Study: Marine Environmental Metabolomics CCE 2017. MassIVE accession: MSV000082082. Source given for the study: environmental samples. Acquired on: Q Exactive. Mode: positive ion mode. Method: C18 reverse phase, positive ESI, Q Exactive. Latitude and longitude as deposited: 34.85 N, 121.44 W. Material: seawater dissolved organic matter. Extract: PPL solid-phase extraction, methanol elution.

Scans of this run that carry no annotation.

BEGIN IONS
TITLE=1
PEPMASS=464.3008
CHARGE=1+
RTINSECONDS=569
106.0500 54
107.0856 57
109.1013 100
121.1013 74
135.1169 88
151.1119 73
159.1170 57
171.1170 51
428.2800 92
446.2904 72
END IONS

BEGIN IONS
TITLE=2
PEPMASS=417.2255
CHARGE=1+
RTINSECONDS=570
81.0700 8
107.0857 8
149.0964 8
157.1017 8
161.0965 7
297.1488 8
339.1962 10
385.2037 17
399.2167 8
417.2271 100
END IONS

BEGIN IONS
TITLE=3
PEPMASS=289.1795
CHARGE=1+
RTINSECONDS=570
109.0649 6
137.0961 4
151.0756 100
175.0755 15
229.1227 6
231.1383 18
271.1695 4
289.1797 21
END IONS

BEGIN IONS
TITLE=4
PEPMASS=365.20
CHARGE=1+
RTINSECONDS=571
119.0856 60
165.0912 72
171.1172 73
213.1280 74
231.1380 60
269.1539 66
273.1481 77
287.1638 100
315.1584 93
333.1694 84
END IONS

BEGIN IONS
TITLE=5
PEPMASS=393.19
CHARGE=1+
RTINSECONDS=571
107.0855 11
119.0857 11
145.1016 11
199.1122 12
213.1278 12
255.1386 14
301.1439 15
315.1587 15
361.1622 13
393.1900 100
END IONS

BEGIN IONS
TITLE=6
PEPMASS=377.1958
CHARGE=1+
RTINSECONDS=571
257.1538 23
271.1695 17
285.1477 25
299.1639 26
317.1744 24
327.1588 23
345.1690 29
345.2071 18
359.1851 22
377.1945 100
END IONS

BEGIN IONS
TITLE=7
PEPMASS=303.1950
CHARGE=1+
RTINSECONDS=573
95.0856 12
123.0805 20
133.1013 9
151.0756 28
161.0961 11
179.1069 13
189.1274 11
207.1380 16
285.1844 9
303.1947 100
END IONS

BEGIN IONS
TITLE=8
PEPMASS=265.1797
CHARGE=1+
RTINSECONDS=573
129.0911 41
135.0805 100
149.0962 55
173.1326 41
177.0911 52
187.1483 43
189.1275 41
191.1432 41
233.1537 43
265.1802 55
END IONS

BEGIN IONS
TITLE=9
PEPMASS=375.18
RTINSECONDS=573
119.0855 11
135.0808 10
269.1174 10
269.1535 12
297.1482 11
301.1427 10
315.1581 14
343.1544 16
357.2078 12
375.1781 100
END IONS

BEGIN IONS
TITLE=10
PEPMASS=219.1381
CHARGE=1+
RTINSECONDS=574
117.0699 12
131.0857 34
145.0649 19
145.1014 34
159.0806 30
159.1171 19
173.1328 100
177.0909 9
191.1433 16
219.1383 96
END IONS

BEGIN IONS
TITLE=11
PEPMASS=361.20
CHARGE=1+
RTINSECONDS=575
119.0856 14
157.1013 13
269.1530 13
283.1691 19
301.1433 12
301.1795 17
311.1635 13
329.1747 20
343.1909 18
361.2007 100
END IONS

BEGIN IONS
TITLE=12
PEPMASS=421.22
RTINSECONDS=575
107.0857 25
119.0857 28
157.1016 29
283.1679 29
329.1755 26
343.1909 30
389.1561 26
389.2000 33
403.2121 26
421.2261 100
END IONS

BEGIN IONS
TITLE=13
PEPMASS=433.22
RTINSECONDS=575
93.0701 64
105.0701 53
107.0858 61
119.0857 58
121.1012 56
133.1013 71
149.0965 53
355.1902 63
401.2016 100
415.2128 57
END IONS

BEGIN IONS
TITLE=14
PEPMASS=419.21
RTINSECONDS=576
105.0701 11
119.0859 9
133.1014 10
145.1015 9
185.1327 7
281.1535 7
359.1886 8
383.1874 8
387.1800 8
419.2045 100
END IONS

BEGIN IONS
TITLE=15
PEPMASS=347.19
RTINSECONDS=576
107.0858 66
171.1166 63
173.0964 63
213.1274 60
255.1374 60
269.1536 94
287.1640 88
315.1585 100
315.1960 63
329.1750 83
END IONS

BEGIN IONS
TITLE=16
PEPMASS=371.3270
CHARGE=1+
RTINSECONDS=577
109.0651 3
119.0853 3
145.1011 4
159.1171 3
268.2636 100
311.1633 3
335.1467 37
END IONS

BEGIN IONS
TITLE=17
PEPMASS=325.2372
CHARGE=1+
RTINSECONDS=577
79.0545 34
81.0701 51
93.0700 54
95.0856 38
107.0857 38
121.1013 56
135.1169 86
149.1327 55
215.1798 100
233.1903 95
END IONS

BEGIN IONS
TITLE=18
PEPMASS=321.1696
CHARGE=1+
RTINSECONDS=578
119.0857 24
131.0856 28
133.1014 21
145.1014 34
201.1278 22
229.1231 25
229.1582 24
243.1378 24
289.1432 23
321.1682 100
END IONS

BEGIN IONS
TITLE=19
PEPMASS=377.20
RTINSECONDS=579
95.0855 74
107.0856 79
135.1169 66
136.1207 73
151.0968 67
241.1754 78
285.1484 71
299.1638 82
317.1744 72
345.1700 100
END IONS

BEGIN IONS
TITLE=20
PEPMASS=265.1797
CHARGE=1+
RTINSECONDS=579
135.0805 34
145.1013 39
177.0914 39
191.1071 36
205.1224 56
219.1746 50
233.1177 40
233.1537 90
247.1694 62
265.1802 100
END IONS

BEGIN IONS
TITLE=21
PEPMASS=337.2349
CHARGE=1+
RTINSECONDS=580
107.0860 9
119.0858 10
133.1013 10
157.1013 9
199.1116 9
217.1228 10
245.1170 10
277.1448 9
319.1921 10
337.2368 100
END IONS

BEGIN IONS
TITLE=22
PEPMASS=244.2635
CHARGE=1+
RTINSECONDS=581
83.0857 12
97.1014 8
226.2534 100
244.2636 15
END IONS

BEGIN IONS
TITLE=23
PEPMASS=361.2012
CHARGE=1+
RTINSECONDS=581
119.0854 14
241.1232 15
269.1540 18
283.1689 21
301.1429 14
301.1796 17
329.1367 14
329.1748 26
343.1913 16
361.2007 100
END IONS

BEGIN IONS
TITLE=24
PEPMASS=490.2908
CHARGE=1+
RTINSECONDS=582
86.0966 13
95.0857 10
104.1071 100
109.1014 7
146.9822 18
159.1173 4
163.1118 4
285.2420 13
431.2179 68
490.2943 11
END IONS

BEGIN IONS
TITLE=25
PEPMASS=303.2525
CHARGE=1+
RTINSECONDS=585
81.0701 55
85.1013 50
95.0856 90
109.1013 48
123.1172 24
211.2060 42
243.1385 38
271.1336 24
285.1852 34
285.2423 100
END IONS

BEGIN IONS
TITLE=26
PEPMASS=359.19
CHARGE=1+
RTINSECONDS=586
105.0700 43
107.0855 48
119.0857 51
157.1013 47
197.1324 46
225.1280 46
267.1378 53
285.1483 43
299.1637 78
327.1589 100
END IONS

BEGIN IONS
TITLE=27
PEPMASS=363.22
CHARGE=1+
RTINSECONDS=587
105.0701 81
107.0857 64
119.0858 73
133.1014 85
143.0857 73
185.1326 60
267.1743 63
285.1847 83
313.1794 65
363.2170 100
END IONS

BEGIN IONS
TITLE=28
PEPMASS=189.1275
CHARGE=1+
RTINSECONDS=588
119.0856 3
133.1013 5
145.1013 12
147.0806 4
147.1169 4
156.0936 29
159.1171 18
171.1170 75
174.1042 4
189.1275 100
END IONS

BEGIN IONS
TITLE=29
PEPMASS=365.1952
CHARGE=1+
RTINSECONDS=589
95.0857 23
119.0856 22
155.1068 21
185.1331 21
213.1275 21
255.1381 29
273.1487 23
305.1742 21
333.1690 29
365.1963 100
END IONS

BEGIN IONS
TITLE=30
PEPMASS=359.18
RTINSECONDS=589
133.1011 10
225.1284 10
239.1435 11
267.1385 14
281.1537 13
285.1487 20
299.1638 21
327.1587 19
341.2121 12
359.1840 100
END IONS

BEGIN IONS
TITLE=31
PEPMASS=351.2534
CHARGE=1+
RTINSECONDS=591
105.0700 32
119.0856 31
121.1013 29
133.1013 31
147.1169 41
161.1327 71
175.1483 44
241.1952 63
259.2056 100
351.2532 73
END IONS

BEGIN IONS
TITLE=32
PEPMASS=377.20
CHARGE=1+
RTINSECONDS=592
131.0858 51
133.1012 48
157.1018 50
161.0963 48
173.1322 52
257.1540 60
285.1486 80
299.1642 69
317.1746 95
345.1693 100
END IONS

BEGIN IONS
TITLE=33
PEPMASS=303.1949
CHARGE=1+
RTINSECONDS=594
119.0856 15
149.0599 29
173.1328 23
201.1278 15
225.1281 17
229.1219 14
243.1384 30
271.1332 17
285.1850 24
303.1948 100
END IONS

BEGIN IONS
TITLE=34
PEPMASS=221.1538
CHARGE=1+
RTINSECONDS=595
105.0700 6
109.1013 7
119.0856 5
147.0806 5
161.0963 5
161.1327 12
171.1172 5
189.1275 18
203.1068 6
221.1540 100
END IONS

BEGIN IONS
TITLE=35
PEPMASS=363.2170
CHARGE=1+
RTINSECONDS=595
107.0856 39
119.0853 37
133.1012 39
229.1230 36
271.1335 37
271.1682 37
285.1851 40
313.1796 48
331.1904 57
363.2164 100
END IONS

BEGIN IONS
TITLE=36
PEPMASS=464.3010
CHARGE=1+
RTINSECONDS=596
84.0809 14
109.1014 8
135.1169 7
138.1279 9
151.1122 8
300.2683 100
302.2839 22
428.2807 15
446.2909 12
464.2990 11
END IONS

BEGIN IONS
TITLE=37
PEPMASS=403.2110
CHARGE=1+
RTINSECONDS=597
81.0701 9
95.0857 9
105.0699 9
107.0857 8
119.0859 9
133.1015 11
135.0803 8
283.1692 9
371.1812 11
403.2101 100
END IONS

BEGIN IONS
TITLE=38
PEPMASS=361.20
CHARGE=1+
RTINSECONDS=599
93.0701 17
107.0856 18
157.1009 16
159.1175 17
269.1534 26
283.1684 21
287.1631 19
301.1797 21
329.1746 33
361.1994 100
END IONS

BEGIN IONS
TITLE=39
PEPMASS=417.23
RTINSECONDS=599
95.0857 11
105.0699 11
107.0857 11
119.0858 15
121.1017 10
133.1012 12
159.1172 10
171.1171 10
385.2041 14
417.2277 100
END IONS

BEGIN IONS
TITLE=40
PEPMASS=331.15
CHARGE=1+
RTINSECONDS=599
107.0856 19
119.0856 19
133.1012 25
157.1015 22
197.1321 19
271.1693 33
285.1844 26
299.1640 24
313.1793 27
331.1514 100
END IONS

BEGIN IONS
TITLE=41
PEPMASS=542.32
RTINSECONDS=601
86.0966 16
104.1071 100
146.9819 18
184.0737 13
337.2737 5
455.2772 5
483.2487 58
END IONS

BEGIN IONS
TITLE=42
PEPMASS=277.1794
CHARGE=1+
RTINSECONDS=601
137.0596 3
147.0442 74
165.0549 100
203.1069 22
217.1232 3
217.1595 4
221.1176 51
245.1535 6
259.1694 7
277.1799 9
END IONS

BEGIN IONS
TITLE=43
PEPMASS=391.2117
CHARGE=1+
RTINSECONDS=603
95.0855 10
107.0856 9
145.1016 9
149.0235 100
167.0340 14
239.1435 9
313.1784 10
341.1753 11
359.1850 14
391.2098 75
END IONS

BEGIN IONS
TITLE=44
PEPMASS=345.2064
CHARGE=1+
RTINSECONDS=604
81.0701 34
93.0700 28
95.0857 34
107.0857 31
113.0963 33
121.1013 45
139.1122 32
277.2161 56
313.1797 35
345.2057 100
END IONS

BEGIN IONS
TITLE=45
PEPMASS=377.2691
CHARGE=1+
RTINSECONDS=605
119.0857 31
121.1013 36
133.1013 31
159.1170 31
173.1327 33
187.1484 35
201.1639 40
267.2106 72
285.2210 100
377.2702 81
END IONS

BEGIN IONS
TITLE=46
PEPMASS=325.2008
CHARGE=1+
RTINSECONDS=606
111.0441 5
115.0391 3
153.0548 8
181.0497 5
191.1068 5
209.1175 100
237.1124 98
269.1383 22
293.1753 8
325.2039 5
END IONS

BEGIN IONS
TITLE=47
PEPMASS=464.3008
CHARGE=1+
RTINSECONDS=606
95.0856 39
107.0855 39
109.1013 72
121.1015 54
135.1169 61
151.1121 40
159.1174 43
428.2807 82
446.2910 100
464.3008 94
END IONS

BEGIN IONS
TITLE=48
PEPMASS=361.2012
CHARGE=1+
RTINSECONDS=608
95.0857 15
107.0858 15
119.0857 14
133.1014 13
269.1534 17
283.1694 15
287.1638 13
311.1656 13
329.1749 24
361.1990 100
END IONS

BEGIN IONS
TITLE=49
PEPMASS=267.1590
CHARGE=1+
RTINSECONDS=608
95.0856 32
105.0701 22
119.0858 31
133.1015 30
147.1170 26
151.0757 24
193.1228 100
207.1387 38
235.1339 35
235.1702 32
END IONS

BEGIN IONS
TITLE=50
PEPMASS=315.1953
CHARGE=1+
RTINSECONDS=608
107.0857 8
187.1120 94
199.1120 12
213.1284 9
227.1432 11
229.1954 43
255.1377 8
269.1898 14
297.1844 35
315.1955 100
END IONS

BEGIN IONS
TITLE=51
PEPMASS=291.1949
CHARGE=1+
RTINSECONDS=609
99.0441 23
107.0857 13
133.1011 13
171.1171 18
217.1226 18
231.1382 48
249.1850 39
259.1690 15
273.1850 22
291.1948 100
END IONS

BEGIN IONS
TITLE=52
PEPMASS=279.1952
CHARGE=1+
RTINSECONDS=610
145.1013 32
159.1170 28
163.1120 42
187.1120 22
201.1638 21
219.1388 22
219.1745 44
229.1590 27
247.1694 73
279.1957 100
END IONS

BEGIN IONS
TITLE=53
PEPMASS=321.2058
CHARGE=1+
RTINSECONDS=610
97.0285 11
109.1014 11
191.1430 15
201.1276 11
219.1386 34
229.1226 11
261.1475 16
289.1437 11
289.1796 28
321.2048 100
END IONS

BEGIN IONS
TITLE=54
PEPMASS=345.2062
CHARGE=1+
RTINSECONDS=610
81.0701 15
253.1589 20
267.1743 15
271.1694 18
285.1482 15
285.1841 18
295.1695 18
313.1793 34
327.1954 19
345.2052 100
END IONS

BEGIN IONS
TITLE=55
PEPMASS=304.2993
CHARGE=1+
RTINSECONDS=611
91.0543 39
212.2376 22
304.2996 100
END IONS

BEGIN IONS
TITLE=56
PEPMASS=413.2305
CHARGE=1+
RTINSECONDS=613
95.0857 9
123.0806 8
145.1014 9
151.0753 10
187.1120 8
205.1229 9
207.1385 10
375.1774 11
381.2050 8
413.2305 100
END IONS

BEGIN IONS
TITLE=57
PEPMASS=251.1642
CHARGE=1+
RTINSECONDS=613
149.1328 47
159.1172 27
167.0857 38
173.1328 100
177.1276 36
191.1433 41
195.0807 32
219.1385 46
223.0757 38
251.1639 60
END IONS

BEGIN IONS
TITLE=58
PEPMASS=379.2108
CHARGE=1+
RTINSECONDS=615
81.0701 7
95.0856 9
107.0857 9
109.1011 8
119.0855 10
121.1012 7
145.1015 8
157.1016 7
343.1884 9
379.2093 100
END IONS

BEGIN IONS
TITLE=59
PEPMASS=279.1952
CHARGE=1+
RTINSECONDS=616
145.1015 18
159.1171 20
187.1119 12
189.1279 9
201.1642 16
205.1227 9
219.1747 57
229.1590 29
247.1694 100
279.1961 13
END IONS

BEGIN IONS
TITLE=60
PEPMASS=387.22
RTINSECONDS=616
81.0703 8
95.0856 8
107.0858 8
119.0856 8
133.1014 10
157.1018 8
327.1960 8
355.1905 11
369.2056 8
387.2151 100
END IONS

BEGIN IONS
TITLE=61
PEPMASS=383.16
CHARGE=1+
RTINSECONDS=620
347.1836 100
END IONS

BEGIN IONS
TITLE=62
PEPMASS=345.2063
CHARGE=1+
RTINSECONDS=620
119.0860 10
171.1175 12
241.1227 23
253.1588 10
271.1696 21
285.1847 13
295.1688 13
313.1790 45
327.1952 10
345.2053 100
END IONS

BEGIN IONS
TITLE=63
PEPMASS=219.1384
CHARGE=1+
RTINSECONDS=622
95.0857 43
121.1014 78
137.0964 31
145.1015 47
159.0809 20
159.1172 48
173.1330 58
201.1277 20
201.1634 19
219.1386 100
END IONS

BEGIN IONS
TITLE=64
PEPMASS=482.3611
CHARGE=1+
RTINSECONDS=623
86.0966 10
104.1071 100
125.0000 6
184.0737 13
482.3611 21
END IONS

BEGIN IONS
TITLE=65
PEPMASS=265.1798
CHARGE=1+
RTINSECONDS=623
95.0857 14
109.1014 53
119.0859 9
123.1170 15
151.0756 14
177.0914 11
187.1483 8
189.1638 8
215.1438 9
233.1540 100
END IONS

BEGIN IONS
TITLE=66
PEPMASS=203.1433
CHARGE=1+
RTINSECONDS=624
111.9684 3
119.0856 6
133.1014 3
143.0855 2
157.1017 5
159.1169 3
161.0963 2
170.1092 11
185.1327 24
203.1433 100
END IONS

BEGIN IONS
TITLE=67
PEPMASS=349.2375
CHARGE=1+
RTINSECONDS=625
81.0701 38
95.0858 40
105.0698 43
107.0856 39
109.1013 46
119.0856 44
133.1014 53
145.1012 39
147.1172 39
349.2362 100
END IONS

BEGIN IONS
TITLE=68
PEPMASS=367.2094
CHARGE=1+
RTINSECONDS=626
93.0701 12
95.0856 14
109.1016 13
119.0860 13
121.1016 14
133.1013 14
145.1016 11
159.1174 10
169.1013 11
367.2106 100
END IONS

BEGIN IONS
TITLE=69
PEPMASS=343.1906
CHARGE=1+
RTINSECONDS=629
101.0598 17
129.0547 80
241.1225 100
311.1637 83
343.1896 5
END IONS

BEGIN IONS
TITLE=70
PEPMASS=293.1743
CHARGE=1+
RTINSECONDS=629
85.0650 12
159.1170 11
163.0762 10
173.0965 8
177.0912 8
215.1800 8
219.1383 100
233.1548 8
261.1494 10
261.1850 11
END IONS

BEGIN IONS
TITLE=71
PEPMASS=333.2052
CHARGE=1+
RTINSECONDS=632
81.0700 16
85.1013 16
93.0700 16
105.0699 16
119.0856 17
133.0650 18
159.1170 16
175.1116 16
185.1323 16
333.2101 100
END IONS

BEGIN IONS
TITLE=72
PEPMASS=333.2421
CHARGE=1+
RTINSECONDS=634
81.0700 45
95.0857 37
105.0700 44
107.0856 34
133.0649 100
133.1010 34
171.1167 32
283.2053 30
301.2160 32
315.2315 48
END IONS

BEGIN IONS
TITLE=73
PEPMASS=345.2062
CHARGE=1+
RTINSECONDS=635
107.0856 29
119.0856 32
133.1013 58
157.1013 31
185.1328 29
213.1277 31
285.1846 53
295.1698 29
313.1798 96
345.2053 100
END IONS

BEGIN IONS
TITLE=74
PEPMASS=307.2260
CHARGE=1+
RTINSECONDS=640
107.0856 9
121.1012 6
135.1168 6
147.1169 7
149.0962 6
163.1118 14
247.2057 22
257.1902 7
275.2003 100
307.2264 24
END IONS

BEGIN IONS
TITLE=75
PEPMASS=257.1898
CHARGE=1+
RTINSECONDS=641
105.0699 20
123.0804 23
131.0856 44
133.1012 39
135.1169 41
145.1012 30
161.1325 18
173.1326 100
215.1796 25
257.1899 63
END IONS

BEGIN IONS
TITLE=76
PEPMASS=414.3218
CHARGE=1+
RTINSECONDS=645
81.0702 12
85.1014 19
89.0598 40
95.0855 13
109.1013 13
121.0649 64
133.0862 25
165.0908 40
271.1538 100
297.2977 14
END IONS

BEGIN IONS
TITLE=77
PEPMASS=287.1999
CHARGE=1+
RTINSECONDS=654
95.0856 7
107.0856 5
121.1012 4
123.0805 14
135.0805 7
135.1168 8
163.1118 8
181.1224 12
191.1431 39
287.2003 100
END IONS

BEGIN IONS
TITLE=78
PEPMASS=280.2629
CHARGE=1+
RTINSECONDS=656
81.0701 83
83.0857 65
95.0855 94
109.1012 65
123.1170 48
133.1014 33
245.2263 82
248.1205 41
263.2366 96
280.2627 100
END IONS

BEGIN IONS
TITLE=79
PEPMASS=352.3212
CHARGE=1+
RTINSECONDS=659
81.0700 94
83.0857 19
95.0856 100
97.1012 16
109.1013 59
123.1169 37
137.1325 19
141.1275 16
335.2943 98
352.3212 25
END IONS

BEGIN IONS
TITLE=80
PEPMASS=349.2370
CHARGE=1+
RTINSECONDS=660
107.0856 7
135.1169 13
153.1277 9
163.0754 25
175.1117 5
231.1589 13
261.1849 100
289.2161 5
317.2110 39
349.2371 9
END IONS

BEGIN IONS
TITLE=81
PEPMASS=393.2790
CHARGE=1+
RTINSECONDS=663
95.0856 12
111.1168 17
173.0961 42
199.1119 39
237.1277 21
263.1430 14
265.1583 30
281.1535 14
375.2683 42
393.2798 100
END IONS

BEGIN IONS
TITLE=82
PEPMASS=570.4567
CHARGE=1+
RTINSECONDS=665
85.1013 17
89.0598 100
107.0706 7
117.0913 7
133.0860 53
177.1122 21
271.2634 3
371.2279 8
447.3507 6
553.4366 11
END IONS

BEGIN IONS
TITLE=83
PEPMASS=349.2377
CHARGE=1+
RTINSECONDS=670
135.1169 30
153.1275 24
163.0755 58
175.1121 16
191.1067 24
231.1594 37
261.1848 56
289.2162 15
317.2110 100
349.2389 19
END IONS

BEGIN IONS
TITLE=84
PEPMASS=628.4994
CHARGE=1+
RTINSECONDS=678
85.1015 13
87.0442 6
89.0598 100
117.0911 4
133.0860 43
177.1121 19
285.2787 6
END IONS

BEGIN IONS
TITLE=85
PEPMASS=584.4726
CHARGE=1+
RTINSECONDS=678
85.1012 15
89.0598 100
97.1012 5
117.0912 6
133.0860 55
177.1122 23
285.2791 5
371.2275 9
567.4427 10
END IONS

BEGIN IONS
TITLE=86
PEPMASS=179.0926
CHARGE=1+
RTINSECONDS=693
95.0605 20
96.0557 4
110.0716 3
120.0559 6
137.0823 100
179.0929 20
END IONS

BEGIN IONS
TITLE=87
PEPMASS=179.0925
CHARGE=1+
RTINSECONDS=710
95.0605 22
96.0557 4
110.0713 4
120.0558 5
137.0823 100
179.0931 19
END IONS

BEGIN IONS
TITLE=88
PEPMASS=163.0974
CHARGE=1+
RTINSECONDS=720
81.0449 34
82.0527 34
95.0604 8
97.0762 6
98.0713 6
122.0714 100
123.0791 30
136.0871 31
140.0819 29
163.0980 83
END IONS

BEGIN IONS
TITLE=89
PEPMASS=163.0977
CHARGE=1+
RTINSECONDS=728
79.0294 5
81.0449 39
82.0528 43
95.0605 13
97.0761 6
122.0714 100
123.0792 35
136.0871 34
140.0820 27
163.0980 90
END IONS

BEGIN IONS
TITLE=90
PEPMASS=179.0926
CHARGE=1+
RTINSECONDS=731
95.0605 21
96.0556 4
110.0715 3
120.0558 5
137.0823 100
161.0833 4
179.0930 19
END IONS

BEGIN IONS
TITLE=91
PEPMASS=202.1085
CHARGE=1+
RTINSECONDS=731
79.0294 3
93.0449 6
120.0557 17
121.0635 4
134.0715 3
161.0824 100
179.0928 14
202.1089 15
END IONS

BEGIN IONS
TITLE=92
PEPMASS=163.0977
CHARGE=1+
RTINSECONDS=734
81.0449 41
82.0528 37
95.0604 11
97.0760 5
98.0714 6
122.0714 100
123.0792 30
136.0871 38
140.0820 20
163.0980 75
END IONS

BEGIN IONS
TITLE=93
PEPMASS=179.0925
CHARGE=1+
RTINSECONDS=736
95.0604 22
96.0557 4
120.0557 6
137.0823 100
161.0826 3
179.0929 19
END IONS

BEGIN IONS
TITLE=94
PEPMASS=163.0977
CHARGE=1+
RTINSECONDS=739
81.0449 40
82.0527 34
95.0605 11
97.0763 6
98.0713 8
122.0714 100
123.0791 30
136.0871 37
140.0820 27
163.0979 90
END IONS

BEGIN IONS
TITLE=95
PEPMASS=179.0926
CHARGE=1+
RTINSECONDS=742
95.0604 23
96.0557 3
110.0715 4
120.0557 7
137.0823 100
138.0666 3
161.0822 3
179.0930 18
END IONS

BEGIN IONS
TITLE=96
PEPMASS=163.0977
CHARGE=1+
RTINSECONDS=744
81.0449 39
82.0528 39
95.0604 13
97.0759 6
98.0712 6
122.0714 100
123.0791 35
136.0871 40
140.0818 27
163.0980 87
END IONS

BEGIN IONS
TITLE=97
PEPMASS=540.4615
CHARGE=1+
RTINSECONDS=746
83.0857 7
90.0550 100
97.1013 5
121.1011 6
209.1900 5
298.2378 14
312.2534 19
316.2486 6
326.2688 9
330.2633 7
END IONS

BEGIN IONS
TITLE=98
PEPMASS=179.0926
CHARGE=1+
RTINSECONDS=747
95.0604 22
96.0557 4
110.0711 4
120.0556 5
137.0823 100
161.0829 3
179.0930 19
END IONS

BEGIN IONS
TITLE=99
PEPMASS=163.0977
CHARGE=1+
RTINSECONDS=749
81.0449 36
82.0527 36
95.0604 11
97.0761 7
98.0714 5
122.0714 100
123.0791 32
136.0871 43
140.0819 27
163.0980 88
END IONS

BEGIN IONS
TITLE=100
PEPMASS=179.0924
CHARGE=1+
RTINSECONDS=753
95.0604 19
96.0555 4
110.0712 3
120.0557 6
137.0823 100
161.0822 4
179.0930 18
END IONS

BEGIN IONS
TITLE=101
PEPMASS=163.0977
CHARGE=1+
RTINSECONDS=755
81.0449 35
82.0527 39
95.0604 11
97.0763 6
98.0713 7
122.0714 100
123.0792 34
136.0870 38
140.0820 29
163.0981 88
END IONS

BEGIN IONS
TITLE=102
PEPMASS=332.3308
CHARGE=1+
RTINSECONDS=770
91.0543 45
240.2688 26
332.3313 100
END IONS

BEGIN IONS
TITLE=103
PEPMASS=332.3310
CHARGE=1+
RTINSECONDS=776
91.0544 47
240.2688 24
332.3314 100
END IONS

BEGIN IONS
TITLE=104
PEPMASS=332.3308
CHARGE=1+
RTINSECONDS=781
91.0543 42
240.2689 24
332.3313 100
END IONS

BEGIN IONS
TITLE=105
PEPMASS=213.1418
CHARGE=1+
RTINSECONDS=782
88.0758 1
129.0481 19
131.0275 5
145.0430 31
147.0222 1
179.1003 7
195.1315 19
197.1108 10
213.1422 100
END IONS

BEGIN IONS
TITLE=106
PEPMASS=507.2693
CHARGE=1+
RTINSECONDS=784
176.9925 37
195.0032 81
269.0397 7
313.2735 42
353.2661 4
371.1631 17
415.2224 14
433.2334 5
489.2600 9
507.2700 100
END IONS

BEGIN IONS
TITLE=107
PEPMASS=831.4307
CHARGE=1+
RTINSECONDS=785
90.9766 11
226.9515 14
270.9868 10
273.1796 4
290.8224 3
321.1793 3
329.0279 13
555.2191 23
603.2216 26
831.4302 100
END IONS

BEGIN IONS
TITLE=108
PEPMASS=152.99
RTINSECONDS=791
88.9525 32
89.0021 58
98.0074 41
100.0144 13
106.9631 11
111.9685 100
112.0180 16
117.9597 15
129.9791 67
135.9703 10
END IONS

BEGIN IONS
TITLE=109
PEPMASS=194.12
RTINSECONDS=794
111.9685 19
118.9544 4
125.9642 5
129.9791 13
135.0442 48
141.9704 9
142.9784 13
155.9750 7
170.9730 21
194.1178 100
END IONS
